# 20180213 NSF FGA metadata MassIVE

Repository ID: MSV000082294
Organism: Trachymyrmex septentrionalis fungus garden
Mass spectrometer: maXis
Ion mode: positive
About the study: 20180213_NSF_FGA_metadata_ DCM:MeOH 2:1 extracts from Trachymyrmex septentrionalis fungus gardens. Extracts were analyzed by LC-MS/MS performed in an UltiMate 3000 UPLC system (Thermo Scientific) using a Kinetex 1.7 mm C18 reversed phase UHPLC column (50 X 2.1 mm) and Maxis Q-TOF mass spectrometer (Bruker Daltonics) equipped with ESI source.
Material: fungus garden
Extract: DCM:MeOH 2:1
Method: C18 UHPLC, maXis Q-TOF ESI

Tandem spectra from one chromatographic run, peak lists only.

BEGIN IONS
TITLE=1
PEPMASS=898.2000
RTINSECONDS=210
162.896 2
163.035 2
277.178 100
277.279 2
278.183 11
279.181 2
392.852 2
417.120 2
461.971 2
543.882 2
644.009 13
645.013 6
660.253 2
676.762 2
702.815 3
746.171 3
END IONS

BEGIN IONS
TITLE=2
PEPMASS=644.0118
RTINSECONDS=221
179.002 12
186.966 14
208.969 15
209.126 12
213.131 16
239.105 12
239.133 11
242.925 10
286.841 17
289.177 10
329.014 10
336.108 9
355.180 10
366.180 10
393.987 15
441.128 11
455.287 10
459.966 9
466.140 15
467.028 12
496.991 11
518.010 12
540.017 12
541.022 11
562.011 12
592.037 15
602.030 71
603.014 16
603.059 10
603.938 13
617.966 10
628.199 10
641.001 10
642.014 10
642.373 11
644.011 100
END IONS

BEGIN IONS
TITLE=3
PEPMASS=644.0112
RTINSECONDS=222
174.879 10
175.115 16
212.913 11
213.111 17
235.225 8
239.944 12
289.992 19
298.215 9
301.152 12
310.983 15
342.145 16
426.209 12
488.157 13
512.302 17
518.011 16
519.998 22
521.985 12
539.995 10
561.997 10
562.905 11
563.090 8
582.016 22
583.074 10
583.335 12
589.251 11
599.966 9
602.020 100
603.039 16
605.847 14
607.206 9
624.370 16
639.979 13
641.003 13
641.388 12
641.483 10
644.009 68
END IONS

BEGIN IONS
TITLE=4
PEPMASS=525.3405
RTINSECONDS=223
102.063 18
130.085 12
133.088 35
138.033 21
158.116 30
159.124 18
175.079 23
177.109 14
186.046 13
203.139 17
210.149 13
214.911 20
221.135 21
226.093 13
227.141 100
227.174 13
228.138 15
239.123 13
268.928 14
271.201 12
275.167 14
317.175 15
321.058 13
370.243 16
380.994 14
397.262 12
403.666 23
410.833 12
445.034 17
449.270 12
461.263 12
467.269 13
469.116 13
483.274 15
493.494 14
507.299 15
END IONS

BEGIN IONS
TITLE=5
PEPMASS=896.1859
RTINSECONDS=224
240.072 7
259.153 5
273.138 9
275.162 100
276.171 18
277.138 6
277.174 14
278.182 5
280.057 8
281.083 5
283.118 7
304.130 6
316.085 7
491.595 6
517.089 6
550.156 8
567.604 7
609.175 6
621.072 5
628.180 8
642.239 6
643.945 6
644.014 92
646.004 7
648.224 5
669.006 7
688.314 5
706.707 6
720.706 6
725.629 6
729.974 5
730.033 5
759.859 5
821.285 6
893.372 5
893.551 5
END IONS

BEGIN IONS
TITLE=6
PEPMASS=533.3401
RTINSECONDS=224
124.080 18
127.080 9
131.069 7
132.077 8
133.085 100
133.128 10
134.090 14
145.078 7
155.098 20
166.094 41
175.094 8
177.111 68
203.087 6
204.026 6
219.140 8
221.138 16
225.169 8
231.057 7
239.153 9
265.167 9
273.045 6
273.143 7
280.927 6
284.137 8
295.935 9
306.153 13
307.033 6
325.218 7
335.134 8
342.125 9
343.082 6
353.221 7
441.769 7
467.208 8
492.245 8
525.284 8
END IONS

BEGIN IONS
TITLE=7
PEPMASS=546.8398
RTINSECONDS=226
124.079 22
133.082 100
157.029 18
157.096 14
166.088 18
177.110 21
192.088 19
213.122 12
218.862 13
221.137 31
246.999 10
257.179 13
265.165 16
277.098 12
279.093 9
280.109 13
294.199 14
327.203 16
330.883 10
341.137 9
347.117 13
378.263 12
383.228 12
388.684 24
390.029 12
391.079 16
401.027 15
419.129 10
424.892 10
426.076 13
435.479 23
480.108 11
493.999 27
521.160 12
540.012 13
545.303 12
END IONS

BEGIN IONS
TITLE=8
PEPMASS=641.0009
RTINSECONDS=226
135.001 10
175.108 8
181.053 15
185.136 16
226.904 10
234.947 12
248.982 8
298.058 9
317.169 9
324.076 7
329.007 18
351.100 16
367.149 10
456.994 12
472.040 11
517.993 8
521.970 7
523.045 8
535.185 12
541.997 16
554.166 9
555.957 9
566.220 10
573.182 9
574.667 12
582.014 7
582.077 7
602.021 100
603.016 9
603.122 8
604.015 8
619.257 12
624.091 9
629.789 13
633.503 12
641.010 25
END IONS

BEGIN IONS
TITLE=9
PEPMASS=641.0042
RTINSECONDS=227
104.073 14
183.149 10
207.067 11
227.168 16
281.052 8
290.968 11
319.204 11
332.831 10
358.033 10
377.149 7
383.019 12
390.195 10
397.852 10
421.127 14
476.298 6
480.985 8
496.734 17
518.008 9
530.443 14
535.974 9
540.012 5
545.012 8
549.289 11
559.342 6
562.001 9
582.011 10
601.966 8
602.029 100
602.990 5
603.034 19
604.038 11
605.222 4
611.285 7
620.963 7
626.204 16
639.351 11
END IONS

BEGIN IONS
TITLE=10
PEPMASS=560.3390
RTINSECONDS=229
102.081 22
124.079 17
133.060 11
133.086 100
138.939 11
160.110 13
177.114 33
206.115 12
225.040 13
230.078 17
239.921 7
265.156 7
270.063 6
291.193 14
293.087 17
352.097 15
360.184 19
393.222 8
412.064 7
419.225 11
449.223 13
469.342 12
493.905 7
499.269 11
510.878 8
549.221 9
END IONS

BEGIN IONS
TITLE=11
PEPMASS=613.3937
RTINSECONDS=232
124.078 12
133.087 100
155.103 13
177.110 49
178.109 12
204.101 13
216.126 11
219.113 11
255.099 12
258.153 10
266.189 15
284.092 13
285.008 10
291.072 9
307.111 7
309.202 8
312.852 9
341.016 11
353.211 9
389.218 7
408.894 17
435.258 9
436.956 7
449.231 10
456.945 10
459.106 8
487.041 11
512.187 9
517.995 7
538.047 7
551.996 9
554.182 8
558.016 8
563.201 9
567.298 9
572.280 9
END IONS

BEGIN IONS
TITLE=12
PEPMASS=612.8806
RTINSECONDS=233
124.084 15
131.069 10
133.063 11
133.086 100
134.096 11
137.005 10
144.078 9
155.097 14
177.114 48
199.124 9
202.104 9
243.174 7
264.011 8
311.207 7
329.140 8
341.053 11
356.064 8
357.037 8
373.210 8
376.199 7
385.123 9
408.857 9
412.706 14
422.973 7
456.134 8
456.714 8
459.108 7
463.269 11
467.733 7
474.759 9
495.154 10
499.150 8
523.155 10
549.190 9
575.246 9
578.193 14
END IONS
